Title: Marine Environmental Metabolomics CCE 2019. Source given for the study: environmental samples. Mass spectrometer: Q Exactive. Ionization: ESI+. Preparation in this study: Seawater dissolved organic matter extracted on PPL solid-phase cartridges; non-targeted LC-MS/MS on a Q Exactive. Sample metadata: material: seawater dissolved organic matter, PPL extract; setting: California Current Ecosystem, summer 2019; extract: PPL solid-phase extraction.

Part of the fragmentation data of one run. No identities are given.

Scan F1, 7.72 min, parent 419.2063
(401.1947,100.00%)
(383.1828,62.80%)
(119.0857,59.80%)
(341.1736,53.39%)
(95.0858,52.26%)
(145.1008,51.89%)
(81.0703,51.10%)
(267.1380,49.42%)
(107.0860,47.66%)
(83.0498,47.14%)
(109.0651,47.08%)
(93.0703,47.03%)
(133.1015,46.35%)
(355.1904,44.27%)
(105.0702,43.75%)
(135.0807,43.33%)
(157.1015,42.70%)
(123.0805,42.01%)
(171.1168,41.83%)
(195.1169,41.57%)
(147.1171,41.15%)
(143.0857,41.07%)

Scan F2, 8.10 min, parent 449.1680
(449.1658,100.00%)
(107.0857,6.11%)
(119.0853,6.08%)
(133.1008,5.72%)
(109.0649,5.31%)
(123.0803,5.20%)
(95.0856,5.19%)
(121.1009,5.11%)
(93.0700,5.01%)
(97.0650,4.90%)
(385.1992,4.79%)
(157.1011,4.63%)
(191.1058,4.57%)
(109.1010,4.53%)
(147.1163,4.44%)
(161.0955,4.36%)
(197.1315,4.32%)
(81.0701,4.32%)
(159.1167,4.30%)
(159.0803,4.27%)
(121.0645,4.21%)
(135.0801,4.16%)

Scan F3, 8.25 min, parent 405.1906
(405.1870,100.00%)
(387.1754,31.03%)
(341.1754,22.39%)
(119.0858,20.50%)
(369.2072,18.58%)
(107.0862,18.08%)
(159.1170,17.14%)
(387.2176,15.41%)
(183.1175,15.25%)
(95.0862,15.22%)
(157.1013,15.16%)
(171.1175,13.75%)
(199.1120,13.73%)
(211.1483,13.67%)
(327.1596,13.59%)
(323.2021,13.38%)
(295.1696,13.31%)
(197.1330,13.29%)
(121.1018,13.28%)
(359.1851,13.00%)
(341.2123,12.60%)
(109.0653,12.43%)

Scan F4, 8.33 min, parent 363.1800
(363.1783,100.00%)
(345.1696,46.78%)
(328.1625,32.79%)
(271.1699,32.01%)
(299.1650,30.79%)
(285.1494,27.76%)
(157.1014,27.73%)
(327.1597,26.73%)
(317.1746,26.32%)
(107.0858,25.73%)
(346.1709,23.50%)
(121.1014,21.89%)
(171.1160,21.70%)
(119.0856,21.67%)
(243.1384,21.12%)
(187.1115,20.96%)
(95.0861,20.70%)
(105.0705,20.56%)
(257.1534,20.28%)
(239.1426,20.10%)
(345.2072,20.04%)
(229.1226,20.02%)

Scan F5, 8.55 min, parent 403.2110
(403.2165,100.00%)
(385.1995,35.94%)
(367.1909,28.27%)
(339.1953,23.58%)
(121.1017,22.51%)
(358.2029,18.59%)
(109.0654,17.80%)
(119.0859,17.48%)
(93.0705,17.33%)
(95.0860,17.00%)
(105.0705,16.92%)
(325.1802,16.61%)
(145.1015,16.44%)
(340.1919,16.32%)
(107.0860,16.09%)
(269.1541,15.43%)
(81.0704,15.30%)
(133.1012,15.28%)
(195.1173,15.21%)
(357.2067,14.99%)
(171.1172,14.98%)
(123.1174,14.47%)

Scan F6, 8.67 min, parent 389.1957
(389.1943,100.00%)
(371.1839,26.22%)
(343.1908,17.43%)
(145.1016,16.46%)
(105.0703,15.83%)
(325.1794,14.00%)
(133.1015,13.95%)
(81.0704,13.35%)
(109.1016,13.18%)
(371.2229,12.99%)
(353.1741,12.61%)
(297.1844,12.08%)
(357.1700,11.93%)
(121.1012,11.24%)
(353.2133,10.98%)
(197.1325,10.78%)
(159.1171,10.78%)
(213.1279,10.50%)
(135.0806,10.46%)
(119.0856,10.44%)
(171.1166,10.41%)
(109.0650,10.24%)

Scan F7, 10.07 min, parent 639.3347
(639.3364,100.00%)
(451.2293,15.03%)
(184.0729,10.94%)
(225.1090,9.81%)
(125.0965,7.95%)
(149.0959,7.16%)
(119.0857,6.71%)
(211.0936,6.66%)
(437.2164,6.49%)
(135.0805,5.66%)
(227.1283,5.28%)
(561.3137,5.26%)
(121.1017,4.90%)
(137.0963,4.84%)
(401.9160,4.77%)
(133.1007,4.76%)
(147.0804,4.28%)
(283.2911,4.00%)

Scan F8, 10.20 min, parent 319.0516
(319.0517,100.00%)
(171.1170,52.20%)
(231.1014,51.42%)
(301.2162,46.41%)
(147.1172,35.57%)
(241.1586,34.18%)
(127.0757,33.62%)
(109.1017,31.64%)
(259.1704,31.23%)
(107.0860,31.18%)
(95.0861,30.05%)
(199.1479,27.34%)
(145.1013,26.90%)
(173.1328,25.78%)
(133.1012,25.49%)
(119.0863,24.51%)
(185.1329,24.18%)
(301.1794,24.17%)
(159.1171,22.84%)
(227.1432,22.29%)
(121.1012,22.28%)
(105.0704,21.59%)

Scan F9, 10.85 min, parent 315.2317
(315.2294,100.00%)
(283.2055,16.02%)
(81.0704,11.02%)
(104.0711,10.39%)
(95.0860,9.96%)
(265.1941,9.14%)
(107.0859,9.11%)
(133.1010,8.60%)
(159.1168,8.47%)
(121.1017,7.79%)
(145.1011,6.11%)
(283.2444,5.59%)
(109.1013,5.49%)
(297.3347,5.31%)
(109.0654,5.11%)
(297.2226,4.99%)
(255.2110,4.94%)
(209.1324,4.90%)
(171.1177,4.83%)
(79.0553,4.77%)
(231.1381,4.66%)
(157.1021,4.64%)

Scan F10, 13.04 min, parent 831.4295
(831.4300,100.00%)
(555.2206,35.89%)
(603.2209,32.93%)
(329.0275,22.45%)
(270.9860,16.77%)
(321.1784,7.57%)
(273.1809,5.16%)
(286.9829,3.15%)
(158.9644,3.01%)
(198.9644,2.81%)
(228.9755,2.38%)
(109.0652,2.31%)
(288.9965,2.31%)
(226.9512,2.25%)
(90.9774,2.25%)
(182.9711,1.99%)
(626.5057,1.76%)
(218.9201,1.60%)
(210.9662,1.55%)
(283.0213,1.40%)
(75.9129,1.12%)
